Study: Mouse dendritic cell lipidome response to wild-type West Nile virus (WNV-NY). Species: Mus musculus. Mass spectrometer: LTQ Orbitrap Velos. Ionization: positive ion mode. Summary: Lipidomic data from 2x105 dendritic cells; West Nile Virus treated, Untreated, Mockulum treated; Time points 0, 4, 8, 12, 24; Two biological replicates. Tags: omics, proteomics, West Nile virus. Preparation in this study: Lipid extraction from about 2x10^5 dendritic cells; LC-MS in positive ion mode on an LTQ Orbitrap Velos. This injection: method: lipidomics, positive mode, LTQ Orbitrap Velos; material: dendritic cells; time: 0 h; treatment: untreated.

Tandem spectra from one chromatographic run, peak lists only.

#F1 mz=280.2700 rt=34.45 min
# mz	I
95.0865	6.2
97.1022	3.2
109.1023	6.8
114.0925	4.5
121.1023	3.3
123.1181	4.5
128.1083	4.6
135.1182	3.6
137.1337	3.5
142.1241	3.8
149.1339	4.1
151.1496	3.7
163.1499	3.8
165.1654	5.2
179.1811	4.2
245.2290	32.1
263.2396	54.8
280.2664	100.0

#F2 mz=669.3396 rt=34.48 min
# mz	I
181.0279	15.6
189.0333	2.0
227.0492	1.9
231.0798	1.2
241.0653	1.2
245.0963	8.0
283.1125	10.2
297.1292	1.5
313.1231	24.9
339.1751	3.0
353.1912	2.6
369.1867	93.3
383.2014	3.1
501.1480	3.2
557.2122	47.2
613.2753	100.0
624.3268	5.1
669.3383	55.0

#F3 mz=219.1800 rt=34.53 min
# mz	I
70.9952	5.0
120.9814	24.5
135.1592	11.7
141.0665	100.0
201.1691	36.4
202.1114	3.8
203.1986	55.9

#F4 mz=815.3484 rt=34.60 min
# mz	I
116.9692	58.5
184.0751	18.7
195.0380	100.0
196.9630	3.0
201.8874	3.6
247.7353	2.8
327.9190	2.8
366.0280	3.2
380.8328	3.1
412.8265	3.9
433.9651	2.9
540.2112	3.3
645.9623	2.9
788.8821	3.1

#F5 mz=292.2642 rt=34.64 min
# mz	I
127.0053	8.5
137.1693	14.9
156.0947	9.0
165.0688	8.6
170.1195	8.0
177.1893	7.0
189.2028	8.6
193.2193	16.8
216.2323	8.9
219.2649	14.8
232.1735	12.6
232.9681	9.2
237.0961	11.7
250.2231	21.3
264.2890	11.0
273.3299	29.4
274.2256	100.0
275.2202	77.3

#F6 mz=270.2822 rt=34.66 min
# mz	I
88.1251	100.0
116.1311	89.7
125.1460	11.1
134.9800	9.0
149.1635	22.0
172.1983	25.5
186.2324	68.3
210.1903	18.4
227.2501	15.0
228.2724	12.4

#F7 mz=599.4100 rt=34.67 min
# mz	I
120.9830	3.6
159.0566	2.6
179.0499	5.6
184.8221	2.5
219.1765	87.2
220.1799	100.0
221.1832	34.7
397.8374	2.9
543.2022	6.6
586.1935	3.4

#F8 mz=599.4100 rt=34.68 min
# mz	I
203.1682	2.3
204.1915	1.5
219.1127	84.8
220.1309	100.0
221.1341	37.8
313.2099	1.0
525.3896	4.3
526.3524	8.8
543.2587	4.1
580.0611	1.2
581.1630	6.3
582.2704	35.8

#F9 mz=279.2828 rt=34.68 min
# mz	I
95.0864	7.5
97.1019	10.3
109.1018	7.4
126.9347	7.0
140.1578	7.1
149.0247	8.0
153.1299	7.7
173.1563	6.3
182.0749	6.5
205.0447	8.1
209.8166	6.5
215.2448	8.1
220.2341	6.5
223.0542	100.0
228.8404	5.8
228.8547	6.4

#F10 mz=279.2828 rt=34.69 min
# mz	I
136.9796	5.1
149.0606	21.6
151.1180	4.5
163.1081	12.6
181.0532	5.5
192.0669	11.4
193.1472	5.1
195.2486	8.4
205.0668	28.9
215.2353	33.6
219.0799	7.8
222.9865	44.0
234.8463	6.0
245.2455	16.2
251.0972	6.5
261.3002	100.0
262.2848	41.1
263.2894	33.3

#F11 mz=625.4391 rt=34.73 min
# mz	I
109.0743	13.6
117.0114	32.5
175.0134	14.0
218.9266	14.7
219.1768	100.0
256.2053	13.8
378.0966	16.0
412.6522	12.9
418.1709	17.7
434.1600	29.4
435.1648	72.1
436.1672	59.8
464.6729	15.2
513.1993	23.4
559.0607	13.8
583.7380	16.7
583.8877	16.4
585.5324	12.5

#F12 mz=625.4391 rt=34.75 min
# mz	I
219.1705	84.0
283.1361	25.4
356.3349	21.8
362.1726	20.5
406.1744	21.1
407.2322	28.3
417.2217	30.1
418.2177	66.9
419.1356	56.6
436.1573	25.3
467.2260	25.5
512.2505	17.9
513.1624	28.9
568.2094	54.6
569.3287	100.0
606.5986	17.4
607.5166	52.9
608.5625	34.5

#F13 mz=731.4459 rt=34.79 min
# mz	I
184.0917	5.8
284.3272	2.2
441.7905	3.4
472.9073	2.6
480.2061	2.3
601.4971	3.1
619.4196	7.9
633.4971	3.8
640.4604	2.4
658.4628	35.9
675.4915	42.9
686.4935	4.2
695.2395	3.0
709.4739	2.1
713.5814	23.7
714.5433	100.0
715.4944	6.7
724.1631	4.0

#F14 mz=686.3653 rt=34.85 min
# mz	I
297.2848	3.4
342.0654	13.6
343.1860	9.3
355.1586	6.2
357.1525	10.3
429.0172	26.9
430.1123	21.7
431.1764	57.0
496.3398	100.0
539.3861	3.3
569.4644	4.1
571.4894	6.4
623.4230	6.4
630.4685	18.4
641.6710	6.4
668.0999	11.0
669.0709	7.8
669.6853	17.3

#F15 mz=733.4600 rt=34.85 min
# mz	I
93.0345	2.4
96.0765	2.3
106.1167	2.0
107.0694	2.8
184.0751	100.0
185.0784	10.6
189.1293	5.1
191.1448	11.5
192.2227	2.6
255.3131	2.5
277.8997	2.5
619.3402	2.8
669.0916	2.4
678.6176	2.6
698.0464	2.5

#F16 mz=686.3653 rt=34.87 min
# mz	I
343.1483	3.9
355.2377	7.3
356.2079	4.7
405.2628	3.4
413.2484	3.3
429.1376	10.7
430.1992	14.1
431.1765	33.2
496.3729	100.0
498.3841	3.6
623.4269	6.3
630.5325	11.7
641.4419	4.2
643.3177	3.3
651.6356	3.3
656.3497	5.3
668.7296	12.6
669.7301	9.5

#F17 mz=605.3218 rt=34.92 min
# mz	I
166.0240	30.3
167.0279	6.8
219.1760	10.2
220.1798	12.1
221.1832	6.9
223.0540	12.2
241.0648	7.1
271.2077	14.3
279.1170	79.1
297.1281	16.8
335.1800	14.3
343.0888	8.0
384.1938	5.9
385.1955	15.9
386.1993	15.2
399.1526	6.1
493.1972	7.5
605.3132	100.0

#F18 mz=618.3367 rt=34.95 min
# mz	I
111.0990	11.1
140.1778	10.2
146.8908	10.9
206.8201	11.6
249.2019	24.0
354.2068	11.0
358.1464	9.8
369.1863	100.0
370.1885	31.5
441.9930	40.2
479.7809	13.5
488.5835	10.2
561.3209	29.8
562.2772	12.1

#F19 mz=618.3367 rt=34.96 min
# mz	I
336.3634	34.0
369.2840	100.0
377.1677	21.9
429.2813	13.4
434.4436	18.9
467.2600	18.7
517.4889	11.8
555.5717	25.9
558.5294	11.5
560.7441	19.9
561.5206	93.0
562.4553	76.5
572.6613	19.1
573.4998	17.2
583.3749	19.5
599.7203	25.6
600.8049	34.1
601.4177	30.6

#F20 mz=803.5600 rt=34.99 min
# mz	I
203.1751	4.4
219.1983	94.3
220.1441	100.0
221.1423	18.5
270.9201	4.5
449.2733	4.3
504.4624	5.7
562.4634	5.4
618.2172	5.3
660.3676	4.5
715.7987	4.6
716.5316	11.4
728.4874	4.3
729.7703	4.8
730.5391	8.4
785.7188	25.8
786.6071	60.8
792.3054	10.9

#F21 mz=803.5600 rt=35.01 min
# mz	I
219.1644	100.0
220.1762	84.0
221.2449	16.8
503.0766	5.4
562.2214	10.9
618.4380	6.2
672.3466	4.4
674.5227	9.0
681.3794	6.9
687.9230	5.6
716.6779	23.5
717.9363	5.2
728.9989	7.8
730.5857	22.1
747.5686	5.3
784.1317	6.6
785.4075	20.3
786.6176	67.1

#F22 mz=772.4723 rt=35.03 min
# mz	I
312.3067	10.2
341.3902	9.2
405.2908	9.2
488.3785	10.8
491.3231	15.7
503.4334	19.9
517.0138	9.1
529.5056	10.2
631.6567	24.2
663.4559	10.6
716.6797	20.5
729.6227	37.3
735.5653	12.0
737.5581	34.4
738.5215	11.8
754.7915	57.2
755.7506	100.0
758.1510	9.5

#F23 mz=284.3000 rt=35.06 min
# mz	I
114.0979	2.3
116.1230	2.4
136.1387	2.9
150.1727	3.2
151.1693	2.7
152.1415	2.8
158.1281	2.4
164.1461	4.2
170.1352	2.2
171.2154	2.6
178.2246	3.0
185.2122	2.9
200.1970	4.2
228.2063	2.9
248.2839	36.5
249.2736	49.7
266.2990	73.0
267.2870	100.0

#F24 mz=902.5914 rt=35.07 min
# mz	I
237.1999	8.5
311.3155	22.5
452.3704	7.2
486.0045	5.1
603.6781	100.0
620.7020	19.8
621.5183	38.2
732.2806	6.5
733.5964	5.6
779.7328	13.7
787.8353	11.8
800.5887	4.7
818.0868	23.8
830.5405	24.4
843.0111	4.3
844.9631	10.0
868.0364	8.7
885.6115	53.0

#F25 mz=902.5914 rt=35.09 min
# mz	I
311.2783	18.9
335.3317	13.9
415.1359	13.7
452.1673	18.0
530.3770	16.5
575.6167	12.4
577.2983	22.9
602.8089	40.6
603.6682	100.0
604.8707	17.1
605.5376	41.1
621.4044	41.7
648.4122	15.9
696.4342	18.5
839.1024	36.2
884.3761	18.8
885.9343	53.0
891.2841	18.7

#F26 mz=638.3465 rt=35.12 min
# mz	I
147.1190	1.0
165.0321	1.1
337.0263	3.6
338.0305	1.4
353.1903	4.3
354.1939	4.3
393.0901	9.8
394.0933	9.0
469.1200	1.2
470.1255	2.5
525.1830	8.3
526.1875	24.6
581.2441	14.4
582.2504	100.0

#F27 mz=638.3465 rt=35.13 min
# mz	I
525.3054	1.5
526.2938	3.4
581.2956	19.5
582.3040	100.0
583.2604	3.1
621.3316	13.6

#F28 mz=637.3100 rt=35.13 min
# mz	I
337.0273	1.8
353.1913	4.6
393.0906	7.5
469.1237	1.3
525.1849	22.3
581.2485	100.0
637.3073	30.0

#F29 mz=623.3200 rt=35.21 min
# mz	I
271.1852	7.6
272.2005	6.7
273.2309	5.8
335.1335	6.3
336.1797	7.7
337.1904	9.4
361.0703	8.0
377.1031	7.9
378.1241	7.0
417.1983	35.4
433.1701	38.0
434.1927	62.3
435.2080	18.0
509.2241	5.7
510.2728	25.3
511.2550	38.2
566.3441	35.2
567.3166	100.0

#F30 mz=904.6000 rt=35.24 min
# mz	I
273.1239	10.7
317.1909	20.7
421.4225	21.4
480.1072	15.9
575.3650	21.7
604.7227	29.9
605.7733	57.2
621.3355	34.2
682.3446	22.5
686.7476	12.6
775.4344	11.2
801.6877	10.8
829.5039	13.8
843.8522	21.1
859.4773	11.9
869.7137	100.0
886.8049	10.5
887.9542	35.5

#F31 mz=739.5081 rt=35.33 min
# mz	I
170.0600	1.7
203.0971	1.2
219.1295	31.3
285.1981	1.4
303.1401	13.6
388.3069	2.9
521.3521	100.0
522.2898	3.7
548.3540	1.1
549.3368	1.4
683.5748	2.3
721.5530	7.8

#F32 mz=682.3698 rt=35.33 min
# mz	I
121.9748	2.8
133.0868	6.1
165.0338	2.2
177.1107	2.2
189.8667	2.5
264.2714	4.5
274.0487	2.1
297.1278	4.5
311.2972	2.7
353.1907	36.8
354.9626	2.2
358.2366	2.3
430.3938	2.1
525.1726	13.0
525.2372	9.1
581.2341	75.3
581.3097	38.2
637.3582	100.0

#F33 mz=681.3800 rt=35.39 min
# mz	I
195.0587	16.7
199.0505	8.0
311.3776	24.5
312.2957	6.0
413.4855	6.5
535.5164	4.9
537.5476	4.6
609.6167	7.1
620.5175	5.0
621.5507	14.2
622.4960	100.0
623.8329	14.7
625.4819	7.1
636.4633	82.4
645.3810	5.3
663.4743	23.7
664.7208	15.1
672.9680	16.8

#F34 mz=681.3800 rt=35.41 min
# mz	I
195.0737	11.8
219.1761	6.8
311.3681	30.3
312.3238	10.9
463.3037	18.9
467.3791	5.8
551.3447	6.7
621.4641	14.8
622.4200	100.0
623.4708	11.0
628.9435	15.7
636.4415	58.9
640.9750	7.7
645.7468	8.1
649.3965	7.4
658.8545	6.7
663.7704	7.8
672.9594	27.0

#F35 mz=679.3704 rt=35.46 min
# mz	I
218.0881	10.5
239.1997	42.2
259.2535	8.2
282.1351	9.2
291.6862	25.6
326.2813	24.2
355.0459	15.4
423.2824	20.9
491.4088	54.9
517.2991	10.2
578.2092	39.0
579.3087	7.7
621.5803	100.0
623.3325	17.7
635.0395	10.0
643.3917	7.2
649.2758	29.9
661.5629	56.3

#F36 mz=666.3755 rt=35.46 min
# mz	I
215.1453	3.1
223.0544	3.0
243.1772	1.1
271.2086	7.0
279.1172	8.6
335.1806	10.5
433.1591	3.9
453.1281	5.7
509.1906	37.1
565.2543	15.3
621.3170	100.0

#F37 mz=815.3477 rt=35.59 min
# mz	I
116.9693	29.0
142.1368	1.9
171.1332	1.8
184.0757	11.5
195.0382	100.0
219.1762	2.5
222.0266	2.0
229.7830	1.8
291.1919	1.8
383.6781	1.9
405.3540	1.8
433.1493	2.3
493.4119	2.1
557.9840	1.7
608.1309	1.6
668.9142	1.7

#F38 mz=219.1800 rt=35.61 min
# mz	I
95.0502	2.1
105.0459	2.8
141.0019	19.1
203.1451	2.1
219.1766	100.0

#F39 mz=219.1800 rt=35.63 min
# mz	I
95.1238	2.6
109.1179	4.4
121.1201	12.8
123.1576	5.1
125.1357	7.3
135.1195	27.2
140.9528	71.4
142.1644	15.5
146.9766	11.2
149.1158	12.1
159.0638	11.3
163.2132	100.0
177.2034	24.7
178.0937	5.5
201.1744	27.8
201.9361	4.9
203.1452	23.1

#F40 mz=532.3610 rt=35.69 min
# mz	I
375.1565	1.7
431.2606	20.6
469.3816	12.6
487.3072	100.0
488.1441	1.8
514.4301	1.4
515.5177	1.8

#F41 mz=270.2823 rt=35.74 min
# mz	I
97.1068	6.3
102.0551	12.7
107.0983	4.8
152.9641	4.4
158.2018	100.0
159.0181	17.2
181.1818	6.7
182.1382	5.0
186.1901	13.5
201.0248	7.4
211.2504	11.8
227.0818	6.0
228.2118	75.8
235.2839	4.6
238.1925	13.3
242.2148	9.1
252.1974	73.9
253.2110	44.0

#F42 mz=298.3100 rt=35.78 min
# mz	I
167.2100	4.5
177.0845	3.2
178.1299	4.2
179.1884	2.9
182.1828	2.9
195.2321	3.1
207.1432	4.3
225.1014	4.1
228.2211	3.6
238.1845	3.5
239.2514	3.2
242.2060	4.4
248.2345	5.2
261.2625	4.7
263.3080	65.4
266.2850	24.6
280.2712	64.1
281.2754	100.0

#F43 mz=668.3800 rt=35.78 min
# mz	I
216.1493	3.0
223.0543	8.6
224.0576	8.5
272.2117	4.8
279.1170	8.7
280.1209	10.1
281.1232	3.7
336.1831	4.3
433.1607	6.8
434.1613	12.7
435.1644	11.9
454.1304	10.2
455.1325	11.0
510.1948	20.4
511.1965	30.4
567.2617	4.7
622.3190	10.6
623.3234	100.0

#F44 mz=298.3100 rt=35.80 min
# mz	I
142.0468	3.6
151.1272	4.2
177.1746	3.6
179.1586	5.2
185.0033	4.3
195.0427	3.7
199.2164	4.1
213.2020	3.5
234.2932	3.1
240.1254	3.7
242.1988	7.0
243.2542	3.0
245.2347	7.4
262.3169	17.1
263.3271	34.5
266.3061	6.3
280.2532	77.3
281.2618	100.0

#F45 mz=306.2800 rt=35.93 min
# mz	I
109.0644	11.4
122.9801	21.2
124.0450	19.0
140.0225	9.6
166.1484	21.5
178.1889	10.6
180.1392	23.6
220.0278	15.7
222.2068	16.1
223.2353	13.7
244.1847	12.4
268.2790	9.8
270.1887	16.8
271.2737	26.7
288.1955	100.0
289.2388	88.0
290.1832	11.6
292.3399	12.4

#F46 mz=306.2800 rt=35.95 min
# mz	I
96.0737	15.2
147.0593	7.6
158.1475	9.4
180.1168	6.1
207.2023	7.2
223.1645	12.2
234.1744	6.3
235.2901	6.6
246.1876	18.3
250.1541	8.6
260.2038	6.9
261.2323	20.8
263.2725	16.9
268.2020	15.1
277.2466	11.1
279.1869	12.1
288.3078	100.0
289.2149	75.1

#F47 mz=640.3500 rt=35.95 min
# mz	I
98.9821	2.6
132.1360	3.1
133.0872	3.2
174.8081	3.0
218.9932	2.9
275.3294	2.5
355.1950	3.6
387.1995	5.2
395.0937	4.0
433.1616	3.8
434.1621	5.0
434.4497	3.7
527.1910	11.2
528.1943	18.6
583.2528	26.4
584.2564	100.0

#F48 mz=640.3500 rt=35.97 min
# mz	I
353.3472	2.2
387.2598	1.7
433.1758	3.5
434.0860	2.8
463.4339	1.7
528.1459	3.5
576.8360	1.9
582.3079	3.7
583.2681	24.8
584.3134	100.0
585.3397	5.4
603.6768	1.6
604.8526	2.4
605.6252	2.1
622.4088	13.9
623.4390	44.9
625.5112	1.4
631.5979	1.4

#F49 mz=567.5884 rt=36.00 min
# mz	I
117.0553	18.4
144.1293	5.2
160.0979	6.7
189.1450	6.0
192.7994	6.0
215.1426	7.2
283.2658	56.0
284.2691	100.0
295.8204	6.2
318.8244	6.1
387.3284	9.5
405.3405	71.8
405.7906	6.3
455.1346	6.6
462.1394	6.1
495.3961	7.2
531.3141	5.9

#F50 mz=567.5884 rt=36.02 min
# mz	I
283.2466	32.9
284.2587	100.0
285.1193	5.5
286.2968	5.9
311.2666	5.6
337.1726	7.8
395.3962	4.2
423.4443	6.6
477.4975	6.7
495.5305	76.4
507.5851	4.1
509.4269	23.7
510.3148	9.0
511.1869	51.1
511.9810	4.4
522.5128	4.8
549.5278	44.2
550.4860	11.9

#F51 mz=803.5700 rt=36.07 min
# mz	I
203.2336	5.7
204.1774	5.4
219.1135	100.0
220.1834	93.3
221.2145	16.3
452.6577	4.9
505.2791	7.3
698.1101	5.1
719.2998	4.4
729.2018	5.1
730.4236	16.0
745.3962	5.5
747.6643	5.7
758.1055	5.4
771.5818	5.2
785.5168	27.9
786.5842	54.2
794.6215	4.2

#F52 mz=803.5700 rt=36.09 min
# mz	I
203.1771	8.7
204.2051	6.7
219.1065	100.0
220.1457	70.6
221.2492	19.3
561.7131	5.1
615.1176	4.1
617.6686	5.7
673.8030	3.7
719.7145	7.1
729.0741	6.3
730.7731	9.5
745.6440	3.9
747.5164	8.7
767.7412	3.7
784.9843	7.8
785.7709	15.7
786.6647	53.3

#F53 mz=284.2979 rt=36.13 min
# mz	I
97.1074	2.3
116.0741	2.6
136.1775	2.5
138.1725	2.0
142.0867	1.9
143.1563	5.0
144.1687	1.9
150.1893	6.3
165.1742	6.8
170.0755	1.6
172.8622	1.6
185.1880	2.5
191.1973	4.4
199.2444	1.8
220.2618	2.8
241.1981	3.9
267.2912	100.0
268.2634	2.5

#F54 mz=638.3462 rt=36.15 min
# mz	I
353.2511	1.5
525.2894	1.7
526.2656	3.6
581.3760	24.0
582.3369	100.0
583.4537	1.1
621.3560	11.6

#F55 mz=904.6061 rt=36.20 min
# mz	I
267.1656	16.5
381.3519	19.9
447.1316	58.3
487.3592	17.7
492.0994	13.3
604.7333	14.2
605.7662	15.0
612.2742	23.7
721.6135	17.4
736.5537	31.3
785.5179	14.2
819.4546	18.4
830.4504	17.9
839.1176	15.4
876.4709	29.1
887.1740	34.1
887.7853	100.0
888.6221	15.0

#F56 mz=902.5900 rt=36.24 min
# mz	I
279.0509	4.5
311.3780	9.7
339.7709	4.5
457.2445	5.3
600.7982	5.6
601.8145	4.5
603.5107	100.0
622.3754	7.4
651.3415	6.7
707.6743	4.9
709.5905	5.7
782.6516	4.9
839.3723	9.1
857.6442	7.1
867.6732	12.5
885.2328	20.0
885.9039	49.3
889.0996	5.0

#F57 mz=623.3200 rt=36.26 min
# mz	I
147.1183	3.8
148.1217	1.9
189.1658	1.0
190.1688	0.8
239.0486	1.0
244.9998	2.6
295.1124	1.3
296.1149	1.1
322.0355	0.8
377.0952	2.6
378.0984	2.9
379.1002	1.1
433.1584	14.2
434.1615	24.9
435.1642	10.6
510.1970	1.0
566.2595	0.9
623.3233	100.0

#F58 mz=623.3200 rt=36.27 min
# mz	I
242.1960	5.9
272.2241	8.4
335.2258	7.8
336.1923	10.8
337.2044	7.3
361.1243	7.6
377.1637	7.0
378.1012	8.5
417.1965	46.2
433.1921	46.6
434.2170	69.7
435.1871	18.5
454.2988	6.1
509.2572	5.9
510.2585	27.4
511.2468	39.4
566.3397	38.4
567.3293	100.0

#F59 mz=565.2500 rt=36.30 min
# mz	I
215.1270	5.2
241.2294	3.3
243.1766	1.7
271.1762	10.3
279.0978	6.9
281.3180	2.0
282.2726	3.4
284.3298	3.8
309.3725	1.9
335.1443	21.2
377.0482	1.4
453.1945	7.0
493.5398	1.1
509.2103	100.0
510.0736	2.9
535.3398	1.3
547.5801	2.4
548.6121	1.5

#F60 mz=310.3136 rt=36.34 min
# mz	I
95.1148	4.0
128.1230	5.1
135.1336	4.0
142.0270	9.1
156.1071	7.4
170.1136	7.3
177.1869	4.6
184.1624	7.3
198.2191	7.5
212.1582	13.0
226.2384	9.4
240.2412	10.6
247.2624	17.7
254.3087	9.3
265.2614	13.7
275.3015	54.0
292.2697	8.3
293.2758	100.0

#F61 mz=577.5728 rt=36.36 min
# mz	I
247.2435	4.1
265.2821	6.8
282.2762	82.0
296.2892	100.0
297.2802	6.7
311.3275	5.1
386.0662	4.7
448.4172	9.6
488.5397	4.6
505.4567	7.8
517.5099	6.5
518.5332	7.0
519.3716	4.7
532.3996	4.3
559.5262	27.2
560.5555	16.4
566.0759	5.3
569.0313	29.7

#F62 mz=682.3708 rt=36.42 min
# mz	I
91.8645	2.2
92.0162	2.2
95.0276	2.4
128.1059	2.3
146.8466	2.3
191.7912	2.7
264.2733	3.6
353.1907	14.4
393.0955	3.9
486.1096	2.8
493.3130	2.6
523.2598	2.8
525.1780	13.1
581.2442	100.0
637.2953	44.0
637.3627	33.5

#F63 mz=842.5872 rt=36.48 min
# mz	I
523.5782	49.8
532.5090	41.5
560.2994	47.7
561.2668	46.2
571.6422	31.2
573.5703	34.8
574.5010	29.4
577.5068	37.1
585.6549	48.4
624.3560	27.5
654.0389	44.9
664.4613	36.3
697.5941	32.6
786.5193	40.5
804.4810	29.1
823.8448	27.5
824.7341	100.0
825.5225	63.2

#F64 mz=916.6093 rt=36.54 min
# mz	I
281.6990	13.6
311.2036	15.8
478.2190	11.6
509.2603	38.0
532.1283	17.6
565.4910	11.0
621.4550	100.0
624.6458	12.1
687.5383	12.6
694.4818	20.6
782.6469	18.8
797.2389	18.0
831.4004	25.7
843.3910	17.9
879.6385	11.5
881.7172	11.2
898.5402	29.6
899.6145	98.2

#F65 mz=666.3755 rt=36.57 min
# mz	I
213.1655	1.2
215.1454	2.9
223.0541	3.4
243.1764	1.2
271.2084	6.1
279.1171	9.1
335.1805	11.0
433.1583	4.5
453.1274	6.5
509.1902	38.8
565.2533	16.6
621.3163	100.0

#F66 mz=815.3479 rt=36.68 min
# mz	I
194.9858	100.0
219.2175	2.8
311.3125	1.2
339.2286	1.9
353.2472	1.3
547.5758	1.2
559.7731	1.2
573.5674	1.4
596.4772	1.2
621.4365	1.1
645.6074	1.2
754.6625	1.1
755.8219	1.2
770.6273	1.4
771.7399	2.6
796.6768	4.1
797.6700	34.5
798.7063	17.7

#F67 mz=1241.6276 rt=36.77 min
# mz	I
311.3282	10.6
621.4152	100.0
747.6797	7.9
849.6989	7.2
889.5496	20.9
994.7072	14.7
1105.8333	3.4
1133.9978	11.2
1156.4088	5.0
1178.5511	9.4
1206.2528	5.9
1224.0997	20.3
1232.8708	9.1

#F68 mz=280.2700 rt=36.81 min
# mz	I
95.1258	1.8
128.0773	1.9
137.1615	1.7
142.1450	2.7
149.0722	4.0
156.1485	2.3
163.2125	2.6
165.1032	4.3
170.1705	3.7
175.2286	2.2
184.1435	4.0
198.2473	3.7
224.2831	2.1
245.2455	45.9
261.2703	3.8
262.2970	12.9
263.2410	100.0
263.8882	5.8

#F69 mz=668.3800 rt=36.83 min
# mz	I
223.0543	3.0
272.2122	3.8
279.1171	4.2
280.1204	5.1
335.1804	3.9
336.1838	5.0
337.1863	4.0
434.1612	3.2
435.1639	3.3
454.1303	4.1
455.1330	4.7
509.1901	3.1
510.1943	18.0
511.1962	29.3
566.2576	4.3
567.2596	11.2
622.3196	11.8
623.3234	100.0

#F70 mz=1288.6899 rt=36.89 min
# mz	I
384.0097	5.1
643.5132	13.2
651.3150	7.8
667.3876	46.6
668.3750	56.8
683.3994	100.0
684.3536	84.3
685.5155	24.7
769.7131	12.0
936.6506	7.2
1051.7085	9.4
1248.1862	4.3
1272.1606	2.7

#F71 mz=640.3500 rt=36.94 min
# mz	I
121.8975	6.7
291.6936	6.2
300.1030	6.8
331.1343	19.2
332.1402	6.9
387.1958	16.3
388.1988	24.4
433.1582	23.8
434.1613	29.9
509.1653	9.1
510.1799	5.7
525.1572	5.9
527.1930	11.7
528.1943	8.8
550.0402	5.8
565.2339	8.6
583.2476	25.1
584.2565	100.0

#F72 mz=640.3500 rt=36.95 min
# mz	I
278.3137	2.7
331.1893	1.8
355.0727	1.7
377.1920	1.6
387.2942	5.4
388.2476	5.1
433.2145	13.7
434.2366	19.5
467.5105	2.7
527.2583	2.4
528.4249	3.7
582.3964	3.3
583.3340	34.4
584.3076	79.8
605.4479	1.9
622.4494	13.3
623.3618	100.0
624.2956	2.7

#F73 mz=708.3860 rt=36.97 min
# mz	I
184.0754	23.9
271.2090	8.0
279.1187	8.2
291.2458	22.5
292.2496	17.5
335.1800	7.8
377.1055	4.6
433.1617	7.0
453.1242	8.1
495.2789	6.7
509.1899	39.2
517.1262	4.6
551.3362	11.8
565.2462	7.6
607.3959	7.4
621.3157	100.0
650.8288	4.4
678.3499	7.7

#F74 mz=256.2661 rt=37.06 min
# mz	I
97.1201	10.7
102.1173	86.7
140.1155	13.4
149.1143	35.4
154.1729	16.9
157.0777	16.9
163.1304	15.7
174.1147	13.5
186.1686	13.3
203.0566	27.4
210.1494	14.3
219.2359	19.6
221.2693	15.9
224.0665	25.1
228.0952	31.5
237.2897	16.5
238.2848	100.0
239.2005	40.2
